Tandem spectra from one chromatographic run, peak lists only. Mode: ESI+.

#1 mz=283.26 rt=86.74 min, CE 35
mass=90.9404, h=3
mass=94.9120, h=4
mass=97.0964, h=3
mass=100.9809, h=6
mass=109.0788, h=4
mass=120.9630, h=3
mass=135.0644, h=6
mass=139.1680, h=3
mass=149.0506, h=10
mass=151.0594, h=5
mass=152.9395, h=2
mass=155.0590, h=4
mass=157.0070, h=3
mass=164.9087, h=7
mass=176.8925, h=5
mass=221.2178, h=3
mass=223.2158, h=4
mass=225.0340, h=13
mass=229.1485, h=3
mass=239.2643, h=8
mass=247.2582, h=44
mass=265.1685, h=100

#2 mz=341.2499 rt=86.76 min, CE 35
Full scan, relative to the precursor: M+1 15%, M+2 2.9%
mass=109.0644, h=2
mass=121.0211, h=3
mass=135.0218, h=3
mass=187.1433, h=2
mass=247.3007, h=6
mass=295.2230, h=2
mass=299.2639, h=4
mass=305.2697, h=2
mass=323.2700, h=100

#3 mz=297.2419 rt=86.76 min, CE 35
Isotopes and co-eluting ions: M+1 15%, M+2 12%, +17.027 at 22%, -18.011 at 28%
mass=138.8977, h=2
mass=183.0032, h=3
mass=196.9722, h=6
mass=221.1558, h=3
mass=227.2589, h=2
mass=237.2730, h=3
mass=239.1193, h=11
mass=251.0447, h=3
mass=253.0239, h=3
mass=257.0870, h=2
mass=261.3139, h=3
mass=279.1857, h=100

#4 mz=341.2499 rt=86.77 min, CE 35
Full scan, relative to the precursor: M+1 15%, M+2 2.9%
mass=165.0329, h=2
mass=301.3397, h=5
mass=307.2983, h=5
mass=312.1748, h=2
mass=324.3232, h=7
mass=325.3198, h=100

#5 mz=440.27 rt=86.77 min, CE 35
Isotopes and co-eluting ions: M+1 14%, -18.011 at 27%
mass=165.0250, h=6
mass=174.9338, h=7
mass=207.1502, h=10
mass=217.1440, h=6
mass=233.0934, h=6
mass=254.8474, h=6
mass=259.1843, h=7
mass=299.2632, h=6
mass=305.2017, h=12
mass=326.3926, h=7
mass=328.3923, h=7
mass=342.3946, h=6
mass=351.0247, h=7
mass=368.2812, h=7
mass=369.4333, h=10
mass=402.0774, h=8
mass=404.3835, h=12
mass=405.2573, h=11
mass=408.9847, h=11
mass=421.2791, h=12
mass=422.2941, h=100
mass=423.1151, h=16

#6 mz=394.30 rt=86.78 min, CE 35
mass=120.8785, h=11
mass=153.0591, h=14
mass=177.9337, h=9
mass=221.9400, h=13
mass=260.0743, h=21
mass=285.3048, h=38
mass=314.8148, h=13
mass=341.3474, h=100
mass=359.2357, h=9
mass=361.9958, h=13
mass=376.2330, h=81
mass=377.0262, h=51

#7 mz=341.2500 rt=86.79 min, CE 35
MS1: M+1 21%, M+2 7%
mass=121.1032, h=2
mass=187.1533, h=2
mass=247.2118, h=7
mass=299.1741, h=5
mass=305.1895, h=2
mass=323.3454, h=100

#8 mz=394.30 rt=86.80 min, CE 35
mass=113.1247, h=11
mass=201.0612, h=8
mass=230.1454, h=39
mass=245.2340, h=20
mass=260.9789, h=14
mass=262.0317, h=12
mass=310.8660, h=10
mass=314.7625, h=46
mass=336.4122, h=17
mass=341.3433, h=72
mass=342.9991, h=44
mass=344.6970, h=42
mass=346.3979, h=34
mass=349.1409, h=13
mass=350.1829, h=56
mass=351.1501, h=14
mass=366.3580, h=40
mass=375.9690, h=7
mass=376.9355, h=100

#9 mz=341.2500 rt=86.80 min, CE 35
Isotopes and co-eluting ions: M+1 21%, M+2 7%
mass=149.0014, h=2
mass=249.1760, h=2
mass=307.1096, h=2
mass=325.2262, h=100

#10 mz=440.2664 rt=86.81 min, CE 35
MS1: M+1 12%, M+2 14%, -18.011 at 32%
mass=155.0824, h=6
mass=161.1078, h=14
mass=183.1832, h=9
mass=201.0421, h=7
mass=237.2344, h=8
mass=259.0267, h=23
mass=313.3898, h=11
mass=331.0656, h=9
mass=344.9688, h=10
mass=353.3056, h=22
mass=361.1834, h=9
mass=367.2632, h=9
mass=382.3099, h=7
mass=387.0988, h=33
mass=402.2379, h=10
mass=404.8673, h=43
mass=406.3570, h=8
mass=408.9494, h=24
mass=421.3544, h=33
mass=422.2022, h=100
mass=423.1064, h=41
mass=425.1551, h=6

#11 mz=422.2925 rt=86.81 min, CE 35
mass=146.8863, h=12
mass=201.1760, h=13
mass=202.8988, h=8
mass=247.1943, h=10
mass=250.0762, h=8
mass=265.0324, h=41
mass=273.1481, h=12
mass=281.1317, h=10
mass=325.1342, h=16
mass=333.1934, h=10
mass=337.1121, h=25
mass=348.3368, h=13
mass=351.3351, h=10
mass=357.3685, h=18
mass=369.1958, h=24
mass=373.0603, h=23
mass=386.1512, h=13
mass=387.1465, h=25
mass=391.1468, h=12
mass=403.4471, h=11
mass=404.2268, h=100
mass=405.1507, h=47

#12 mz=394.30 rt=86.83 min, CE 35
mass=125.9494, h=100
mass=265.2680, h=40
mass=317.1527, h=28
mass=331.1472, h=50
mass=341.2432, h=58

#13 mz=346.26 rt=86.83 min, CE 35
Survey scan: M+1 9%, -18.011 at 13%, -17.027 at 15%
mass=127.0504, h=19
mass=139.0070, h=9
mass=154.9048, h=11
mass=169.2018, h=12
mass=207.2438, h=10
mass=210.9687, h=11
mass=217.1693, h=9
mass=221.1470, h=17
mass=227.1556, h=12
mass=253.1548, h=19
mass=255.0930, h=13
mass=261.1916, h=8
mass=275.2476, h=17
mass=279.3061, h=77
mass=288.1161, h=9
mass=296.9555, h=18
mass=304.8577, h=9
mass=310.2795, h=47
mass=314.9690, h=14
mass=328.1195, h=100
mass=329.0829, h=46
mass=337.1917, h=11

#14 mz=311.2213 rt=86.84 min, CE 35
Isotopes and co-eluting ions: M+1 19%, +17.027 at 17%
mass=138.9205, h=3
mass=182.9369, h=4
mass=193.0262, h=2
mass=197.1163, h=2
mass=235.2696, h=2
mass=253.0485, h=9
mass=269.2832, h=2
mass=270.0006, h=3
mass=275.2693, h=25
mass=293.2334, h=100

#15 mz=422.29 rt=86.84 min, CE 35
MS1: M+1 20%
mass=159.0428, h=16
mass=225.1427, h=27
mass=257.1435, h=20
mass=265.2208, h=60
mass=281.2467, h=14
mass=283.1724, h=14
mass=311.3387, h=23
mass=328.2251, h=15
mass=337.2858, h=31
mass=339.3885, h=42
mass=346.4031, h=14
mass=355.2735, h=75
mass=358.3598, h=20
mass=366.3938, h=18
mass=373.2133, h=40
mass=377.7444, h=33
mass=385.3667, h=14
mass=391.2072, h=24
mass=394.8837, h=16
mass=403.7743, h=43
mass=404.4172, h=100
mass=405.3021, h=18

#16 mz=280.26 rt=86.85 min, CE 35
mass=149.0957, h=7
mass=150.9958, h=3
mass=166.9836, h=4
mass=167.9972, h=2
mass=174.2194, h=2
mass=179.1268, h=3
mass=184.1541, h=4
mass=188.8440, h=4
mass=196.1507, h=4
mass=203.0850, h=4
mass=207.2567, h=2
mass=244.0357, h=2
mass=245.2896, h=47
mass=249.1359, h=18
mass=262.3194, h=18
mass=263.2063, h=100

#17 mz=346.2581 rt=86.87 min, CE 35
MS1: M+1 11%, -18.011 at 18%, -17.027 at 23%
mass=104.8824, h=8
mass=146.0344, h=13
mass=146.8720, h=7
mass=169.1245, h=8
mass=183.1782, h=11
mass=186.7817, h=12
mass=198.8635, h=12
mass=209.1270, h=8
mass=213.1255, h=15
mass=227.2438, h=25
mass=235.1781, h=7
mass=241.1451, h=10
mass=243.0541, h=17
mass=249.0047, h=16
mass=251.2606, h=19
mass=287.3196, h=9
mass=293.2113, h=21
mass=296.9658, h=25
mass=311.1069, h=7
mass=315.1654, h=16
mass=328.0353, h=100
mass=329.0952, h=85

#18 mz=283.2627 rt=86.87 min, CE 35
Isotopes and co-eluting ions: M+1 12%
mass=88.9825, h=2
mass=95.0612, h=3
mass=100.9749, h=9
mass=123.0933, h=3
mass=135.0539, h=7
mass=139.1644, h=4
mass=147.1168, h=2
mass=148.8617, h=5
mass=164.9838, h=4
mass=177.0279, h=6
mass=183.0505, h=9
mass=201.0653, h=3
mass=207.0816, h=2
mass=213.0297, h=5
mass=221.1891, h=5
mass=224.9307, h=19
mass=227.1470, h=8
mass=239.0912, h=3
mass=240.7543, h=4
mass=247.2519, h=42
mass=265.1325, h=100
mass=265.9698, h=2

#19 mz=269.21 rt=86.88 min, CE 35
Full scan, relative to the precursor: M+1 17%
mass=108.9844, h=2
mass=110.9186, h=2
mass=114.9007, h=2
mass=134.9081, h=4
mass=143.1348, h=2
mass=169.0235, h=5
mass=178.8697, h=2
mass=205.0414, h=6
mass=211.0297, h=7
mass=213.2722, h=2
mass=215.1878, h=2
mass=225.2210, h=7
mass=229.1345, h=2
mass=233.2769, h=7
mass=251.0839, h=100

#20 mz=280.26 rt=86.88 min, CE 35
mass=121.1251, h=5
mass=149.0107, h=2
mass=161.1846, h=4
mass=164.9288, h=3
mass=167.0626, h=2
mass=170.0893, h=5
mass=179.1559, h=5
mass=184.0089, h=4
mass=198.2148, h=4
mass=205.1649, h=3
mass=209.9758, h=2
mass=241.7541, h=3
mass=244.1729, h=2
mass=245.1224, h=47
mass=249.1818, h=11
mass=262.1146, h=7
mass=263.2622, h=100

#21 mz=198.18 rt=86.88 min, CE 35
mass=71.9788, h=10
mass=78.9332, h=10
mass=80.9297, h=12
mass=82.9873, h=100
mass=85.9851, h=10
mass=93.1318, h=19
mass=94.9209, h=12
mass=96.9414, h=87
mass=99.9223, h=23
mass=107.0031, h=59
mass=108.9482, h=16
mass=110.0059, h=12
mass=111.0215, h=59
mass=120.9315, h=52
mass=124.0318, h=13
mass=125.0641, h=19
mass=127.9691, h=42
mass=139.0435, h=21
mass=142.0565, h=9
mass=152.0056, h=10
mass=156.0049, h=13
mass=180.0304, h=40

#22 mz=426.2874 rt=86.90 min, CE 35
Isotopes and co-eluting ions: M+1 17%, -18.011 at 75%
mass=141.0931, h=3
mass=149.1539, h=4
mass=206.9632, h=6
mass=227.2720, h=3
mass=237.1196, h=3
mass=249.2509, h=3
mass=256.9973, h=9
mass=281.2112, h=19
mass=332.3525, h=15
mass=339.1983, h=5
mass=340.7057, h=4
mass=357.3575, h=7
mass=367.4035, h=4
mass=380.4362, h=7
mass=382.2601, h=12
mass=385.2258, h=17
mass=386.0966, h=7
mass=391.1335, h=9
mass=395.3758, h=6
mass=404.4066, h=5
mass=408.3491, h=100
mass=411.1027, h=9

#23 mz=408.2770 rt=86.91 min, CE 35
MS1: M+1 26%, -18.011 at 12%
mass=206.9931, h=4
mass=239.2460, h=8
mass=256.8055, h=8
mass=261.1650, h=5
mass=263.1409, h=7
mass=265.2169, h=11
mass=269.0866, h=7
mass=281.2813, h=7
mass=298.1024, h=5
mass=299.2523, h=6
mass=318.8768, h=10
mass=336.9586, h=6
mass=341.2916, h=15
mass=358.9980, h=13
mass=359.6541, h=4
mass=364.2159, h=7
mass=367.3385, h=5
mass=372.8846, h=14
mass=377.0147, h=10
mass=390.3291, h=100
mass=391.2745, h=30
mass=399.0464, h=18

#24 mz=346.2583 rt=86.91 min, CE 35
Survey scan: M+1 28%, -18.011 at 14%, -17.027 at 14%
mass=155.0263, h=11
mass=162.9279, h=8
mass=167.0343, h=7
mass=183.0649, h=8
mass=187.1549, h=6
mass=187.8387, h=6
mass=202.9063, h=7
mass=208.9864, h=7
mass=225.1930, h=7
mass=251.0164, h=12
mass=253.1932, h=29
mass=261.3014, h=20
mass=275.3063, h=21
mass=278.7442, h=13
mass=286.9507, h=15
mass=293.2475, h=63
mass=310.1340, h=21
mass=311.1796, h=9
mass=315.0685, h=17
mass=325.3584, h=7
mass=328.0480, h=100
mass=329.0389, h=13

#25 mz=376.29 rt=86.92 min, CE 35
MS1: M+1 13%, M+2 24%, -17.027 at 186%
mass=166.9994, h=5
mass=168.9989, h=5
mass=171.1700, h=13
mass=185.1233, h=7
mass=206.9366, h=4
mass=223.0181, h=7
mass=255.1229, h=4
mass=281.2039, h=4
mass=291.2693, h=7
mass=299.1492, h=11
mass=303.9880, h=4
mass=308.8039, h=6
mass=312.9219, h=8
mass=316.1976, h=6
mass=327.1399, h=32
mass=331.2123, h=10
mass=335.0356, h=15
mass=339.6667, h=6
mass=341.2556, h=100
mass=345.0135, h=18
mass=358.2903, h=28
mass=359.2086, h=53

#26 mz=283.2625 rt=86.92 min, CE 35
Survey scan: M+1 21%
mass=84.9902, h=2
mass=96.8866, h=3
mass=101.0089, h=9
mass=109.0966, h=4
mass=121.0531, h=4
mass=135.1706, h=9
mass=139.0805, h=3
mass=144.8997, h=4
mass=150.9877, h=2
mass=163.1847, h=5
mass=165.0969, h=4
mass=168.9611, h=3
mass=176.9393, h=6
mass=183.1855, h=2
mass=225.2456, h=9
mass=239.0831, h=8
mass=265.2270, h=100

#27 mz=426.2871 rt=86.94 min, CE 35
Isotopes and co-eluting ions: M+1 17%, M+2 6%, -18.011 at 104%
mass=137.1773, h=8
mass=143.1775, h=11
mass=172.1814, h=7
mass=173.0352, h=9
mass=203.0899, h=8
mass=215.0833, h=7
mass=257.2738, h=10
mass=284.3153, h=8
mass=292.2805, h=7
mass=299.2134, h=10
mass=336.9771, h=19
mass=339.4003, h=12
mass=340.1969, h=21
mass=365.6868, h=9
mass=373.7194, h=8
mass=377.0800, h=17
mass=384.9971, h=10
mass=388.4285, h=7
mass=390.7328, h=12
mass=407.7063, h=68
mass=408.3606, h=100
mass=409.3371, h=25

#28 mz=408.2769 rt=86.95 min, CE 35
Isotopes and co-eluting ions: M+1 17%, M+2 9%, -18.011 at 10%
mass=120.9964, h=4
mass=135.1131, h=5
mass=139.1357, h=17
mass=148.9979, h=16
mass=171.1345, h=5
mass=183.0476, h=6
mass=201.0922, h=3
mass=279.8593, h=11
mass=285.2517, h=3
mass=307.1670, h=10
mass=323.3275, h=9
mass=337.3998, h=21
mass=339.0828, h=3
mass=341.3430, h=53
mass=359.1201, h=18
mass=364.3776, h=8
mass=373.2520, h=39
mass=376.9644, h=24
mass=385.9228, h=13
mass=390.2129, h=100
mass=391.0997, h=58
mass=391.7579, h=10

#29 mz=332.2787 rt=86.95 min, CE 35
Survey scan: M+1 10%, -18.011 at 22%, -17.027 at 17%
mass=146.0375, h=14
mass=160.9859, h=15
mass=185.0621, h=20
mass=199.0125, h=27
mass=208.8395, h=12
mass=223.0150, h=32
mass=227.2768, h=15
mass=229.2631, h=17
mass=237.2791, h=19
mass=243.0499, h=49
mass=255.0851, h=26
mass=268.7920, h=47
mass=276.1760, h=18
mass=281.1449, h=30
mass=282.7720, h=13
mass=284.1773, h=25
mass=288.3558, h=19
mass=297.0703, h=25
mass=300.7346, h=26
mass=304.8149, h=24
mass=314.0484, h=56
mass=314.9566, h=100

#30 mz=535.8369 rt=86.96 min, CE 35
mass=203.1502, h=31
mass=212.0615, h=20
mass=255.1726, h=15
mass=281.3390, h=10
mass=298.0459, h=31
mass=312.1787, h=21
mass=328.1530, h=39
mass=329.3691, h=11
mass=395.2520, h=9
mass=415.3870, h=17
mass=437.2648, h=9
mass=466.7997, h=29
mass=474.2083, h=13
mass=489.4460, h=13
mass=490.2722, h=18
mass=491.6861, h=19
mass=499.1232, h=12
mass=499.9336, h=15
mass=505.4212, h=15
mass=517.1111, h=86
mass=518.4680, h=100

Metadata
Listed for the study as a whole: food metagenome, blank sample
MS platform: LTQ-FT (Thermo Fisher Scientific)
Run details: food: Yogurt; organism: food metagenome
Project: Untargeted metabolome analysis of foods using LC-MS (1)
